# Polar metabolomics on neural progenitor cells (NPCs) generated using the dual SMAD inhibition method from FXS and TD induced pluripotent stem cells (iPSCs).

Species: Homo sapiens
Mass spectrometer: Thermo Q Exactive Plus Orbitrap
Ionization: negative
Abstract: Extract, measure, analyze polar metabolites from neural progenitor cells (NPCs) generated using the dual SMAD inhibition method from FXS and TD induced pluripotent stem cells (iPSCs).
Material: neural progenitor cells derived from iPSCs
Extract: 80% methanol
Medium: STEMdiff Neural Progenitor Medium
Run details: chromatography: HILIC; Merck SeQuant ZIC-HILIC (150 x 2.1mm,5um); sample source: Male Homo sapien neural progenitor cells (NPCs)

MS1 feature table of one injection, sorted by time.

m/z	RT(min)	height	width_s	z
253.084	12.61	2.3e5	4	-
269.116	12.61	2.3e5	5	-
220.083	12.61	2.3e5	5	-
223.073	12.61	2.1e5	3	-
267.100	12.61	2.1e5	6	-
221.067	12.61	2.1e5	4	-
128.526	12.61	2.1e5	11	-
257.116	12.61	2.1e5	7	-
163.050	12.61	2.0e5	32	-
231.088	12.61	1.9e5	5	-
258.100	12.61	1.9e5	6	-
224.094	12.61	1.9e5	7	-
181.072	12.61	1.9e5	34	-
423.040	12.61	1.8e5	10	-
418.041	12.61	1.8e5	10	-
380.029	12.61	1.8e5	13	-
259.095	12.61	1.8e5	6	-
187.098	12.61	1.7e5	62	-
271.095	12.61	1.6e5	9	-
273.111	12.61	1.6e5	5	-
501.017	12.61	1.6e5	13	-
107.060	12.61	1.5e5	17	-
268.095	12.61	1.5e5	5	-
231.100	12.61	1.5e5	9	-
229.073	12.61	1.5e5	7	-
222.078	12.61	1.5e5	7	-
121.003	12.61	1.5e5	13	-
264.100	12.61	1.5e5	7	-
234.099	12.61	1.5e5	7	-
362.019	12.61	1.4e5	13	-
192.088	12.61	1.4e5	7	-
257.079	12.61	1.4e5	11	-
235.083	12.61	1.3e5	10	-
239.068	12.61	1.3e5	10	-
579.991	12.61	1.3e5	9	-
254.104	12.61	1.3e5	4	-
165.066	12.61	1.3e5	11	-
233.068	12.61	1.3e5	7	-
320.082	12.62	3.7e5	13	-
441.985	12.62	1.8e5	13	-
364.026	12.64	4.1e5	14	-
320.047	12.64	2.9e5	11	-
343.047	12.64	2.9e5	13	1
111.007	12.66	4.4e5	10	-
229.084	12.66	3.1e5	6	-
240.089	12.66	2.4e5	6	-
246.099	12.66	2.1e5	6	-
227.068	12.66	2.0e5	6	-
144.019	12.66	1.9e5	23	-
461.990	12.66	1.8e5	13	-
76.987	12.66	1.7e5	11	-
364.014	12.66	1.7e5	14	-
203.088	12.66	1.5e5	16	-
167.045	12.66	1.4e5	14	-
245.079	12.66	1.4e5	6	-
112.003	12.69	1.3e5	16	-
198.954	12.71	2.1e5	279	-
265.057	12.73	1.9e5	13	-
313.186	12.74	1.2e5	13	1
109.003	12.76	2.2e5	27	-
129.029	12.76	1.8e5	23	-
188.046	12.76	1.6e5	36	-
125.071	12.76	1.6e5	34	-
209.067	12.76	1.5e5	49	-
258.921	12.78	2.1e5	14	-
212.057	12.78	1.9e5	40	-
319.064	12.78	1.9e5	27	-
258.100	12.78	1.4e5	8	-
89.013	12.81	4.1e5	19	-
118.950	12.81	2.2e5	26	-
272.883	12.81	2.1e5	23	-
194.946	12.81	1.8e5	46	-
252.924	12.81	1.6e5	21	-
187.081	12.81	1.3e5	23	-
152.082	12.81	1.3e5	34	-
117.019	12.83	5.6e5	9	-
143.035	12.83	2.9e5	44	-
220.084	12.83	2.3e5	4	-
124.014	12.83	2.0e5	37	-
204.052	12.83	1.8e5	23	-
217.084	12.83	1.7e5	50	-
122.966	12.83	1.7e5	30	-
72.992	12.83	1.5e5	20	-
186.066	12.83	1.4e5	16	-
176.935	12.83	1.4e5	22	-
224.915	12.85	1.3e5	19	-
129.037	12.90	1.4e5	11	-
192.066	12.90	1.3e5	11	-
117.019	12.93	3.0e5	9	-
71.012	12.95	1.2e5	46	-
90.026	12.97	1.5e5	177	-
301.051	13.00	1.6e5	32	-
215.057	13.00	1.6e5	43	-
282.111	13.00	1.5e5	9	-
94.003	13.02	1.1e6	6	-
164.045	13.02	1.1e6	44	-
135.030	13.02	6.2e5	49	-
158.046	13.02	6.1e5	44	-
147.030	13.02	5.3e5	44	-
154.061	13.02	5.0e5	49	-
